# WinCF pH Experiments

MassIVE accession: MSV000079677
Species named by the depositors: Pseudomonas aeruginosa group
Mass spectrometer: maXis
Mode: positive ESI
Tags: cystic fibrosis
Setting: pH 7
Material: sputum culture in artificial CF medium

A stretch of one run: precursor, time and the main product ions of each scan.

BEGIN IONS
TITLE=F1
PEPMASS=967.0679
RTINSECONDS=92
458.8518 16
502.5851 8
674.9022 8
738.9477 8
741.1919 7
758.9174 8
819.0068 7
919.6859 8
922.0055 100
922.2074 8
922.4670 10
923.0236 20
924.0168 7
925.0105 8
END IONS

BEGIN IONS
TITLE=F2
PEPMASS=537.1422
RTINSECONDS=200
120.0782 11
161.0291 10
181.0140 11
205.0193 72
223.0262 100
241.0385 73
242.0430 18
243.0408 17
259.0521 11
312.0504 12
371.0800 36
371.3180 14
375.1122 10
379.0494 10
END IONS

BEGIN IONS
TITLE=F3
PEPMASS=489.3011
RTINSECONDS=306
80.9459 12
84.0823 14
107.0779 11
193.0446 12
199.1574 13
327.2064 12
337.9181 11
343.1084 11
413.2653 37
414.2684 14
470.2882 40
471.2983 19
472.2804 11
489.2983 100
END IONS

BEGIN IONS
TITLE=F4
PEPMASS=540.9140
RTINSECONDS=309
153.0013 18
200.9584 18
210.0674 33
274.0331 24
352.9475 98
353.9479 31
354.9452 75
355.9478 17
379.0370 75
380.0314 42
381.0318 100
382.0263 39
442.9210 27
540.9075 66
END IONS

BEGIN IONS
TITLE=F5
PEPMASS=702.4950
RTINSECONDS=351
186.0826 9
189.1976 9
243.7513 10
261.1686 9
264.0894 9
285.1314 8
288.2896 100
289.2581 8
289.2916 14
342.7188 9
407.1340 8
463.1888 10
487.2675 8
488.3343 9
END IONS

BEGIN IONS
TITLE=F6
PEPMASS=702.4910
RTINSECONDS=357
59.9793 5
200.8217 5
224.8802 4
265.1400 4
288.2896 100
288.3290 8
289.2908 21
290.2953 7
303.2238 10
321.2378 9
323.0810 4
323.1867 5
415.2204 6
437.1969 5
END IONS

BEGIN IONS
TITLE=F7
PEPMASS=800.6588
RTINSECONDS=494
184.0726 100
185.0759 6
252.2656 3
264.2689 15
590.5902 4
602.5894 13
603.5861 4
604.5928 3
620.5989 6
621.6016 6
659.6030 4
782.6454 4
END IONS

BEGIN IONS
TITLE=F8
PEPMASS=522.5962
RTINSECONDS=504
85.0967 6
96.1198 6
118.0804 6
133.0859 6
163.0257 7
184.0750 6
215.1112 6
235.2120 6
267.2677 6
307.2271 6
372.2458 6
383.3498 7
446.2508 6
522.5966 100
END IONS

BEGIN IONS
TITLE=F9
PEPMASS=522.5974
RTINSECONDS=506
91.0550 9
97.0675 11
98.9824 9
106.0725 9
208.1010 8
258.0991 10
265.1112 9
270.3107 15
307.2265 9
352.2864 9
376.2801 9
383.3476 15
487.3640 9
522.5988 100
END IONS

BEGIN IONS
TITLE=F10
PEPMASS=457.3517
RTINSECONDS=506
86.0958 15
105.0688 19
111.1163 16
125.1006 15
142.9346 16
146.0625 15
170.0569 16
205.1237 17
231.0692 15
281.1878 15
325.3072 24
376.3495 16
454.4903 17
457.3489 100
END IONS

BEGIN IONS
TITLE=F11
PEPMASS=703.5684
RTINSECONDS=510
99.1248 10
184.0734 100
185.0792 9
268.2728 8
375.2801 13
375.3111 8
403.2804 10
405.3133 11
423.2823 11
511.4073 8
563.5280 14
605.5547 10
659.2872 14
660.2847 13
END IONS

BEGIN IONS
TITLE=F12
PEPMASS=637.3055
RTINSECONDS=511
120.0086 10
144.8613 12
305.2583 13
337.0210 15
339.2856 14
354.2702 10
469.1136 13
495.4011 21
525.1821 31
526.1716 14
581.2421 100
582.2363 39
583.2534 15
637.3057 44
END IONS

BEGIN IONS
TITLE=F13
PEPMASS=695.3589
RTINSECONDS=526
133.0835 10
184.0726 15
337.0151 13
337.1548 11
393.0921 12
469.1236 12
525.1819 50
551.4913 12
552.5370 13
581.2422 100
582.2479 20
637.3049 75
638.3103 30
659.2876 32
END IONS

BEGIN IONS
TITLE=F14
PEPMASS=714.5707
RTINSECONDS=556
150.9263 11
184.0719 68
198.9529 11
219.1668 11
239.2365 11
264.2695 15
286.3040 11
308.3152 11
361.3181 11
417.2810 12
442.2831 11
577.5178 100
597.2225 12
675.2659 16
END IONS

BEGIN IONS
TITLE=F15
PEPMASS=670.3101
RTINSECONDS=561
307.1511 17
311.0162 15
329.0908 17
409.0611 25
541.1593 16
597.2194 51
598.2221 36
599.2274 16
653.2758 100
653.3898 23
654.2808 36
655.2915 23
667.3956 15
668.6101 18
END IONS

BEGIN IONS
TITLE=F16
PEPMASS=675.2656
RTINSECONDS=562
95.0821 19
126.0542 16
184.0755 32
209.1205 16
309.1715 17
309.7135 19
347.2903 23
349.3010 18
353.2950 17
407.1430 63
407.3191 16
599.2288 31
646.2138 18
675.2644 100
END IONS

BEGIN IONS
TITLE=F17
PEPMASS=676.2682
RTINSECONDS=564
95.0840 22
138.0551 23
204.8875 28
216.0967 20
292.2986 19
310.3047 22
337.2066 22
337.2686 21
363.3031 22
391.2996 20
407.0900 20
407.1415 62
408.1445 28
676.2639 100
END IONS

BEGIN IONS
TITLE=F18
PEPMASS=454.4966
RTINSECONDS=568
95.0818 11
97.1025 13
123.9846 15
134.8297 14
139.0259 12
184.0730 11
185.0749 11
233.1493 11
254.2885 10
288.2780 11
436.4804 23
437.4899 18
452.5251 20
454.4951 100
END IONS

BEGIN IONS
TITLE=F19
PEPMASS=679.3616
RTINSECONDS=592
223.0509 18
241.1930 8
271.2046 29
279.1130 28
335.1745 37
336.1826 8
453.1231 19
509.1845 100
510.1873 24
565.2468 45
566.2510 15
621.3097 64
622.3140 25
643.2881 27
END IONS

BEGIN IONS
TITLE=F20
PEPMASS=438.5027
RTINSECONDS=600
95.0839 11
96.0865 6
101.0718 7
151.0361 6
191.1080 6
207.1670 6
214.2531 6
221.2227 6
239.0505 6
239.2349 6
242.2829 7
270.2821 5
357.0742 6
438.5043 100
END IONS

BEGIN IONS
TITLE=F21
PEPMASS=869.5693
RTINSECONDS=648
123.0898 6
148.0845 5
150.0653 7
165.1118 17
166.0968 8
184.0743 4
201.1148 4
205.1075 7
206.1274 9
206.2040 4
207.1232 100
207.1622 8
208.1107 21
209.1074 18
END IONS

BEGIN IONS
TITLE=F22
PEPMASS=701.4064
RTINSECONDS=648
86.0938 9
97.0673 8
127.1453 9
165.0929 9
184.0714 100
221.1811 8
245.1121 8
291.0726 9
342.7220 10
430.3165 10
489.1949 8
501.3068 10
685.5612 9
701.4125 57
END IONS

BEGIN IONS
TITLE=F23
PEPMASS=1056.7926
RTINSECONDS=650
282.2216 14
391.2793 12
393.2281 11
394.1983 10
394.3449 100
395.1447 20
395.2360 16
395.2765 15
395.3470 57
396.3454 19
396.4274 15
425.0998 10
663.4504 45
664.4502 10
END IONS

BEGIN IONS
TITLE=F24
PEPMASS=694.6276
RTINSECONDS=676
101.0712 27
123.1142 14
124.0866 14
127.1478 13
257.2184 13
264.2704 20
265.1629 13
286.3108 14
311.2928 17
418.2509 13
482.5230 26
551.4932 17
692.7963 20
694.6264 100
END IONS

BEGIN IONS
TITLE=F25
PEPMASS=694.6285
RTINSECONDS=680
111.1186 14
118.0526 14
133.0848 15
152.8964 14
202.1116 13
211.1636 15
282.2882 14
283.2887 15
368.3449 15
410.4767 14
482.5294 13
648.3076 13
691.7847 14
694.6264 100
END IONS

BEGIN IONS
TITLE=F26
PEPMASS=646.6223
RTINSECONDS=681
101.0701 16
105.0678 16
144.1160 15
167.1148 14
252.2673 27
264.2666 100
265.2676 23
269.2477 21
282.2766 20
389.4580 16
430.2312 16
601.4769 19
614.6477 26
644.6143 25
END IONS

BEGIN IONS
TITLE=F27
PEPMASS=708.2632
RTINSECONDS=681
184.0700 24
264.2679 5
607.3856 5
651.2047 6
667.2350 100
668.2391 29
669.2374 54
669.3540 5
670.2402 13
671.2204 16
685.2433 7
705.7922 5
706.4673 5
708.2609 17
END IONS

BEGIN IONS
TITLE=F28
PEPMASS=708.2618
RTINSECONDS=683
184.0710 5
651.2068 7
667.2369 100
668.2408 46
669.2316 51
670.2360 15
685.2433 5
686.2600 4
687.2398 6
705.7882 5
708.2635 11
END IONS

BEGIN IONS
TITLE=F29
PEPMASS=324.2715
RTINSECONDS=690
99.0105 15
99.0437 15
109.0598 12
113.0250 16
122.0687 12
135.1186 13
140.0546 13
140.1651 13
151.0780 12
194.0958 12
194.1512 13
202.1141 14
253.1601 14
324.2707 100
END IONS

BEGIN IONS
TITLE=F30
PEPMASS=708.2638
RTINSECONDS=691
119.0914 12
184.0719 48
454.5097 13
494.5547 12
565.5434 19
667.2418 100
667.3136 14
668.2401 53
669.2387 27
670.2531 13
704.8097 14
706.4807 17
706.5609 13
708.2644 48
END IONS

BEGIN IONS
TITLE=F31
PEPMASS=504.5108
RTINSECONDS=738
124.0866 36
177.1628 20
186.0717 22
250.2505 22
251.0770 19
256.2617 49
257.2726 22
284.2944 82
291.1151 19
310.3185 19
420.3078 27
438.0086 25
447.3080 20
504.5153 100
END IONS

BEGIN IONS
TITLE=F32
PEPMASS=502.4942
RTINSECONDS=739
107.0801 23
121.0627 27
123.0833 25
123.9073 24
124.0755 26
137.1014 31
169.9091 27
227.1725 23
263.1610 25
325.2788 24
416.3990 44
481.0563 27
499.3466 24
500.5179 100
END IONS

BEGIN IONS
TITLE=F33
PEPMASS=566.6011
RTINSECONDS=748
89.1040 17
109.0984 16
122.1015 20
235.1721 21
264.2690 24
268.2726 19
282.3161 48
313.2742 33
478.5327 17
531.4948 16
546.6482 16
563.5372 19
564.5197 100
564.5989 32
END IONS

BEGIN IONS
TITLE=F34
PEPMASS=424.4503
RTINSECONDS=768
55.9882 11
88.0769 11
97.1007 14
116.0565 12
144.1348 11
157.1555 12
189.1620 11
198.2245 11
200.2000 13
200.2363 10
257.2661 10
270.7563 10
408.4584 12
424.4543 100
END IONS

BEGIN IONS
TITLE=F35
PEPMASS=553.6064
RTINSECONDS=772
256.2605 13
267.0121 12
282.3145 33
283.3152 20
284.2984 21
298.3528 12
464.5154 17
465.5205 15
492.5536 19
508.5475 100
509.5490 95
510.5548 15
550.6321 53
551.6324 63
END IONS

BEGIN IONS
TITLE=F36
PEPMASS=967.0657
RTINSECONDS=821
168.0072 8
231.8914 8
259.9008 7
443.1695 8
605.0883 8
740.3371 13
759.7665 7
804.8524 11
806.9967 11
921.6462 9
922.0101 100
923.0176 32
923.1580 9
924.0148 7
END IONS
